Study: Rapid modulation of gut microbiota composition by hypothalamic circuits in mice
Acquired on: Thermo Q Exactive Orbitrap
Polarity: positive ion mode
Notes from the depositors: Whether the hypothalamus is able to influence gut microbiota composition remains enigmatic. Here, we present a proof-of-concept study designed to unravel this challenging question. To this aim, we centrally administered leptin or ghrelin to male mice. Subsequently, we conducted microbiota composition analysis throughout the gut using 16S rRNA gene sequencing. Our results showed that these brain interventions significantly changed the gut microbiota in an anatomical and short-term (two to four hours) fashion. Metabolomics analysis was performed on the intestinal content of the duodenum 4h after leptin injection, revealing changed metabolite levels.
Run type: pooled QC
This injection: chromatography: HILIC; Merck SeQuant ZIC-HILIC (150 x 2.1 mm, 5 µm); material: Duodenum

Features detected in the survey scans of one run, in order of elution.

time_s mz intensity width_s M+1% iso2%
593 163.110 3.9e5 13 - -
593 168.065 2.0e5 19 - -
593 430.266 1.7e5 19 - -
593 407.194 1.5e5 13 - -
597 191.105 1.2e6 10 - -
597 152.070 7.1e5 28 - -
597 324.155 6.1e5 13 - -
597 331.197 5.9e5 19 - -
597 121.065 5.1e5 10 - -
597 118.065 4.3e5 19 - -
597 403.218 2.3e5 10 - -
597 414.234 2.3e5 25 - -
597 354.336 1.1e5 141 - -
600 279.191 5.1e5 9 - -
600 146.980 5.1e5 131 - -
600 388.218 3.0e5 13 - -
600 117.102 2.2e5 28 - -
603 156.042 6.2e5 16 - -
603 231.145 6.0e5 16 - -
603 176.139 5.5e5 13 - -
603 253.118 5.1e5 13 - -
603 82.042 2.1e5 67 - -
603 92.003 1.6e5 16 - -
606 780.198 1.6e5 19 - -
606 73.088 1.6e5 13 - -
606 282.279 1.2e5 44 - -
609 145.108 6.0e5 19 - -
609 317.182 5.7e5 13 - -
609 118.097 5.3e5 16 - -
612 177.134 1.3e6 13 - -
612 75.076 1.0e6 9 - -
612 362.086 6.0e5 9 - -
612 118.119 4.4e5 32 - -
612 124.089 3.5e5 9 - -
612 302.170 1.6e5 35 - -
612 417.233 9.9e4 13 - -
615 246.144 6.1e5 13 - -
615 161.092 5.7e5 13 - -
615 61.040 4.3e5 32 - -
615 320.181 2.6e5 25 - -
615 148.097 2.5e5 32 - -
615 347.192 1.8e5 25 - -
615 786.600 1.6e5 25 - -
615 195.123 1.5e5 60 - -
615 212.095 1.4e5 19 - -
615 147.076 8.6e4 16 - -
619 74.096 1.3e6 45 - -
619 115.087 1.0e6 13 - -
619 76.076 8.4e5 10 - -
619 79.029 7.2e5 112 - -
619 67.042 6.3e5 63 - -
619 334.139 5.7e5 19 - -
619 196.097 5.6e5 13 - -
619 152.054 4.9e5 25 - -
619 104.074 4.2e5 10 - -
619 200.164 3.8e5 13 - -
619 247.129 3.7e5 10 - -
619 116.107 3.1e5 22 - -
619 77.091 3.0e5 16 - -
619 142.086 3.0e5 25 - -
619 123.097 2.6e5 10 - -
619 129.105 2.5e5 29 - -
619 318.166 2.2e5 10 - -
619 138.049 2.1e5 13 - -
619 94.062 1.5e5 10 - -
619 387.260 1.5e5 13 - -
619 391.218 1.5e5 22 - -
619 155.118 1.2e5 29 - -
619 130.109 1.1e5 57 - -
619 759.571 1.1e5 25 - -
619 96.044 9.7e4 54 - -
619 106.069 9.0e4 29 - -
619 80.037 9.0e4 44 - -
619 154.086 8.8e4 13 - -
619 212.149 8.4e4 51 - -
619 75.055 6.1e4 54 - -
622 128.071 1.4e6 13 - -
622 352.321 7.2e5 349 - -
622 94.053 6.4e5 359 - -
622 221.170 3.7e5 13 - -
622 356.352 3.6e5 195 - -
622 515.282 3.2e5 19 - -
622 120.056 2.8e5 186 - -
622 373.207 2.3e5 19 - -
622 290.160 2.2e5 13 - -
622 520.508 2.2e5 124 39 -
622 142.123 1.4e5 32 - -
622 377.203 1.3e5 25 - -
622 160.133 1.3e5 16 - -
622 344.227 1.1e5 25 - -
622 496.340 1.0e5 19 - -
622 300.201 8.6e4 22 - -
622 383.229 6.2e4 16 - -
622 703.574 5.6e4 16 - -
625 70.065 1.3e6 38 - -
625 122.027 6.0e5 19 - -
625 146.081 5.0e5 22 - -
625 106.086 3.3e5 13 - -
625 76.076 2.9e5 19 - -
625 139.050 1.3e5 25 - -
625 274.022 1.3e5 13 - -
625 405.234 1.2e5 19 - -
625 106.050 8.8e4 44 - -
628 162.167 1.4e6 16 - -
628 162.101 7.5e5 22 21 -
628 66.034 3.3e5 154 - -
628 166.081 1.6e5 29 - -
628 60.080 1.1e5 19 - -
628 104.053 6.6e4 25 - -
628 126.128 5.5e4 38 - -
631 126.055 1.4e6 13 - -
631 267.133 1.4e6 16 - -
631 130.159 1.0e6 568 - -
631 127.050 8.3e5 16 - -
631 162.055 6.7e5 25 - -
631 134.081 5.6e5 22 - -
631 111.044 5.0e5 44 - -
631 162.128 4.3e5 19 - -
631 144.065 4.2e5 19 - -
631 121.065 4.1e5 13 - -
631 357.249 4.1e5 16 - -
631 162.134 3.7e5 16 - -
631 203.139 3.5e5 29 - -
631 150.076 3.1e5 48 - -
631 110.060 2.4e5 29 - -
631 79.042 2.3e5 141 - -
631 216.123 2.3e5 29 - -
631 225.098 2.2e5 92 - -
631 130.050 2.1e5 32 - -
631 85.028 2.0e5 13 - -
631 201.123 1.9e5 29 - -
631 616.328 1.8e5 19 - -
631 192.102 1.5e5 47 - -
631 306.279 1.2e5 99 - -
631 140.082 1.1e5 29 - -
631 105.070 1.1e5 25 - -
631 143.118 9.9e4 38 - -
631 425.337 7.8e4 51 - -
631 97.076 7.2e4 28 - -
631 102.128 6.5e4 48 - -
634 103.039 1.4e6 16 - -
634 219.134 9.1e5 9 - -
634 122.096 8.9e5 29 10 -
634 184.094 7.0e5 13 - -
634 260.160 6.2e5 13 - -
634 243.183 6.0e5 13 - -
634 83.058 6.0e5 29 - -
634 276.155 4.9e5 16 - -
634 88.112 4.8e5 29 - -
634 128.126 3.5e5 13 - -
634 317.181 2.6e5 19 - -
634 331.197 2.3e5 19 - -
634 130.123 1.7e5 25 - -
634 67.029 1.6e5 57 - -
634 348.175 1.5e5 22 - -
634 139.086 1.3e5 57 - -
634 123.085 1.3e5 32 - -
634 209.092 1.3e5 35 - -
634 100.112 1.1e5 32 - -
634 155.081 1.1e5 41 - -
634 485.358 1.0e5 19 - -
634 93.045 1.0e5 42 - -
634 389.202 9.5e4 28 - -
634 81.034 8.9e4 42 - -
634 81.025 7.9e4 63 - -
634 83.053 7.8e4 25 - -
634 110.055 5.9e4 45 - -
638 303.166 6.6e5 13 - -
638 83.066 1.4e5 16 - -
638 96.057 8.4e4 54 - -
638 152.082 8.1e4 48 - -
638 107.060 5.7e4 48 - -
644 80.009 5.6e5 16 - -
644 284.029 2.3e5 13 - -
647 458.770 1.2e6 13 - -
647 187.108 1.1e6 13 - -
647 80.987 8.0e5 16 - -
647 376.806 7.5e5 13 - -
647 542.732 6.3e5 13 - -
647 79.970 6.2e5 13 - -
647 63.064 5.9e5 13 - -
647 460.768 5.1e5 13 - -
647 117.066 4.7e5 16 - -
647 544.729 3.6e5 13 - -
647 626.693 3.1e5 13 - -
647 112.896 2.9e5 19 - -
647 126.921 2.4e5 16 - -
647 710.654 2.3e5 13 - -
647 628.690 1.7e5 13 - -
647 79.995 1.2e5 16 - -
647 79.979 1.1e5 16 - -
647 712.651 1.1e5 13 - -
647 62.062 1.1e5 16 - -
647 192.108 7.3e4 29 - -
650 164.092 4.4e5 23 - -
650 180.087 3.3e5 45 - -
650 122.929 2.5e5 13 - -
650 190.912 2.4e5 19 - -
650 121.016 1.9e5 22 - -
650 106.951 1.4e5 19 - -
